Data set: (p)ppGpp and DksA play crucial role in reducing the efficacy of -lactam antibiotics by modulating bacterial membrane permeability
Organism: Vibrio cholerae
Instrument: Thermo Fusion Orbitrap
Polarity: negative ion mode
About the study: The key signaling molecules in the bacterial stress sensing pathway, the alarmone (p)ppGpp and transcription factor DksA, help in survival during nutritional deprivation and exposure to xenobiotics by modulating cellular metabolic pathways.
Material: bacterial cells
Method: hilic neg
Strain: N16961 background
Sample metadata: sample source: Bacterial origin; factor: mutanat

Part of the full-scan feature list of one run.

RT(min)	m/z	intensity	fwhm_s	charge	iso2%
13.67	143.9784	7.4e3	11	-	-
13.70	290.9358	5.5e3	87	-	-
13.73	116.9723	5.2e4	40	-	-
13.73	286.8901	2.0e4	658	-	-
13.76	171.1026	4.0e4	87	-	-
13.76	83.0249	3.7e4	186	-	-
13.76	202.9874	1.3e4	524	-	-
13.79	129.0556	4.1e4	113	1	-
13.79	115.0399	4.0e4	24	-	-
13.79	134.0471	3.4e4	31	-	-
13.79	468.8678	5.1e3	107	-	-
13.82	120.9276	5.1e3	33	-	-
13.85	172.1059	5.3e3	51	-	-
13.85	558.8924	4.9e3	50	-	-
13.85	470.7898	4.8e3	83	-	-
13.85	194.9058	4.8e3	16	-	-
13.88	199.1340	1.2e4	711	-	-
13.91	94.0296	4.8e3	187	-	-
14.00	434.8647	5.0e3	141	-	-
14.02	180.0877	6.0e3	486	-	-
14.05	213.1860	5.7e3	92	-	-
14.05	306.8534	5.2e3	84	-	-
14.08	143.0712	4.0e4	399	-	-
14.08	127.0011	3.8e4	81	-	-
14.08	211.1340	5.1e3	125	-	-
14.11	566.7695	5.7e3	151	-	-
14.11	490.7740	5.3e3	140	-	-
14.11	648.7908	5.2e3	101	-	-
14.11	590.8140	4.8e3	33	-	-
14.14	115.0399	4.2e4	11	-	-
14.17	111.0086	5.0e3	268	-	-
14.20	518.6982	4.8e3	46	-	-
14.22	112.0402	7.1e3	218	-	-
14.22	524.7715	5.9e3	47	-	-
14.34	116.9723	5.1e4	16	-	-
14.34	115.0399	3.9e4	9	-	-
14.34	127.0011	3.3e4	32	-	-
14.34	143.0210	5.7e3	194	-	-
14.34	135.0310	5.2e3	49	-	-
14.37	506.7479	5.2e3	50	-	-
14.43	126.0192	5.2e3	37	-	-
14.46	408.9116	1.4e4	495	-	-
14.46	250.9817	5.0e3	47	-	-
14.49	267.1968	5.6e3	85	-	-
14.49	590.8328	5.2e3	11	-	-
14.55	352.9193	5.1e3	256	-	-
14.58	115.0399	4.1e4	12	-	-
14.58	270.2158	5.1e3	125	-	-
14.58	664.7649	4.9e3	21	-	-
14.58	320.7469	4.9e3	151	-	-
14.61	295.2029	4.8e3	37	-	-
14.64	85.0293	5.7e3	18	-	-
14.67	75.0086	4.0e4	100	-	-
14.67	396.8578	5.2e3	113	-	-
14.73	134.0470	3.2e4	7	-	-
14.73	474.2218	4.9e3	65	-	-
14.76	400.7579	4.8e3	56	-	-
14.84	336.7782	5.2e3	161	-	-
14.87	115.0399	4.4e4	25	-	-
14.90	116.9723	5.5e4	30	-	-
14.90	144.0664	6.3e3	389	-	-
14.93	312.1722	4.7e3	111	-	-
14.96	129.0556	4.2e4	41	1	-
14.96	134.9444	6.4e3	62	-	-
14.99	151.0511	4.7e3	173	-	-
15.02	648.7908	4.9e3	71	-	-
15.05	370.8334	1.7e4	764	-	-
15.05	328.9007	9.9e3	341	-	-
15.05	646.7931	7.4e3	28	-	-
15.05	130.0508	6.2e3	206	-	-
15.05	238.8011	5.3e3	91	-	-
15.05	416.8413	4.8e3	84	-	-
15.05	624.7464	4.7e3	48	-	-
15.05	612.7955	4.7e3	16	-	-
15.08	290.9359	5.9e3	35	-	-
15.11	127.0011	3.8e4	44	-	-
15.11	117.0556	1.0e4	55	-	-
15.11	506.7482	4.9e3	19	-	-
15.14	530.7924	5.8e3	55	-	-
15.14	144.0453	5.1e3	30	-	-
15.17	192.9586	1.4e4	463	-	-
15.17	304.8562	6.2e3	50	-	-
15.23	171.1026	4.1e4	252	-	-
15.23	155.0713	5.9e3	145	-	-
15.23	640.7202	5.0e3	44	-	-
15.26	115.0399	4.2e4	104	-	-
15.26	135.0311	5.6e3	30	-	-
15.29	98.9667	5.5e4	60	-	-
15.29	143.0712	4.2e4	81	-	-
15.29	134.0471	3.6e4	34	-	-
15.29	112.0232	7.7e3	256	-	-
15.32	140.0352	5.3e3	160	-	-
15.35	558.8924	4.9e3	65	-	-
15.37	90.9356	5.3e3	90	-	-
15.40	144.1110	2.8e4	182	-	-
15.40	185.0819	8.6e3	72	-	-
15.46	408.7710	4.9e3	44	-	-
15.46	280.9274	4.8e3	127	-	-
15.52	75.0086	4.0e4	34	-	-
15.52	115.0035	4.9e3	67	-	-
15.58	259.0226	5.3e3	113	-	-
15.58	152.0464	5.1e3	28	-	-
15.61	116.9723	5.2e4	69	-	-
15.61	113.0242	1.0e4	388	-	-
15.64	143.0712	4.0e4	83	-	-
15.67	256.9661	4.8e3	48	-	-
15.70	506.8887	7.6e3	23	-	-
15.73	299.0025	6.1e3	130	-	-
15.76	127.0011	3.5e4	26	-	-
15.76	131.0712	1.2e4	665	-	-
15.76	296.9189	5.4e3	72	-	-
15.82	158.0821	5.8e3	174	-	-
15.85	522.7795	6.8e3	19	-	-
15.85	223.0200	4.8e3	38	-	-
15.88	200.0632	5.2e3	18	-	-
15.90	136.0402	7.5e3	295	-	-
15.93	400.7578	5.1e3	32	-	-
15.93	590.8142	4.8e3	55	-	-
15.96	99.0086	8.9e3	251	-	-
15.99	262.9554	5.1e3	18	-	-
16.02	378.8646	6.9e3	182	-	-
16.02	130.0589	5.0e3	79	-	-
16.05	412.9575	8.6e3	45	-	-
16.05	372.8312	5.6e3	58	-	-
16.05	524.7715	4.9e3	60	-	-
16.08	127.0763	6.3e3	44	-	-
16.08	155.0461	4.8e3	97	-	-
16.11	163.0399	6.1e3	65	-	-
16.14	139.0512	4.8e3	14	-	-
16.17	201.0255	5.3e4	633	-	-
16.17	378.9045	4.8e3	205	-	-
16.20	91.0035	1.2e4	492	-	-
16.20	444.8232	4.8e3	70	-	-
16.22	75.0086	4.2e4	12	-	-
16.22	127.0011	3.3e4	17	-	-
16.22	241.1810	6.6e3	208	-	-
16.22	435.2698	6.0e3	58	-	-
16.22	352.8677	5.1e3	217	-	-
16.22	139.0148	4.7e3	24	-	-
16.25	324.9822	4.7e3	17	-	-
16.28	134.0471	3.4e4	88	-	-
16.28	250.9818	4.9e3	111	-	-
16.31	129.0555	3.9e4	17	-	-
16.34	420.7213	5.0e3	235	-	-
16.37	75.0086	5.2e4	30	-	-
16.37	98.9667	4.7e4	12	-	-
16.37	83.0249	3.3e4	113	-	-
16.40	116.9723	4.8e4	12	-	-
16.46	114.0559	6.4e3	58	-	-
16.51	159.0661	5.8e3	44	-	-
16.51	492.8555	5.6e3	116	-	-
16.54	566.7876	8.5e3	143	-	-
16.54	306.8535	5.5e3	221	-	-
16.57	312.9327	6.9e3	268	-	-
16.60	98.9667	4.7e4	11	-	-
16.63	127.0011	3.3e4	25	-	-
16.69	116.9723	5.1e4	64	-	-
16.72	102.0195	1.2e4	365	-	-
16.72	202.0263	8.3e3	277	-	-
16.75	129.0556	3.8e4	25	-	-
16.75	100.0038	9.1e3	93	-	-
16.78	136.9415	5.3e3	18	-	-
16.81	157.0869	4.0e4	41	-	-
16.84	98.9667	5.0e4	42	-	-
16.84	174.9924	4.0e4	586	-	-
16.84	360.8227	1.1e4	584	-	-
16.84	312.9269	5.1e3	123	-	-
16.87	159.1025	8.9e3	247	-	-
16.87	524.7718	5.2e3	106	-	-
16.87	112.8969	5.1e3	190	-	-
16.90	375.2754	5.7e3	136	-	-
16.93	288.8875	1.1e4	445	-	-
16.93	123.0279	7.5e3	261	-	-
16.96	203.0231	1.1e4	314	-	-
16.96	205.1598	5.9e3	11	-	-
16.99	194.9556	6.1e3	34	-	-
17.05	336.9712	5.6e3	69	-	-
17.05	290.9359	5.3e3	74	-	-
17.11	150.9479	5.3e3	360	-	-
17.13	384.8672	1.6e4	524	-	-
17.16	98.0246	3.7e4	304	-	-
17.16	199.0976	4.7e3	87	-	-
17.19	158.0902	6.0e3	87	-	-
17.22	129.0556	4.1e4	48	-	-
17.25	115.0399	3.9e4	23	-	-
17.25	272.9697	4.7e3	205	-	-
17.28	354.8202	5.3e3	107	-	-
17.31	110.0246	7.1e3	46	-	-
17.31	444.8232	6.6e3	87	-	-
17.31	113.0606	5.4e3	115	-	-
17.31	566.7695	5.2e3	147	-	-
17.37	72.0089	4.9e3	62	-	-
17.40	240.7982	5.0e3	46	-	-
17.43	380.8895	5.8e3	88	-	-
17.46	115.0399	4.2e4	12	-	-
17.46	143.0712	3.8e4	62	-	-
17.46	372.8127	4.8e3	64	-	-
17.49	141.0556	6.0e3	206	-	-
17.52	103.0399	8.6e3	184	-	-
17.55	83.0249	3.1e4	32	-	-
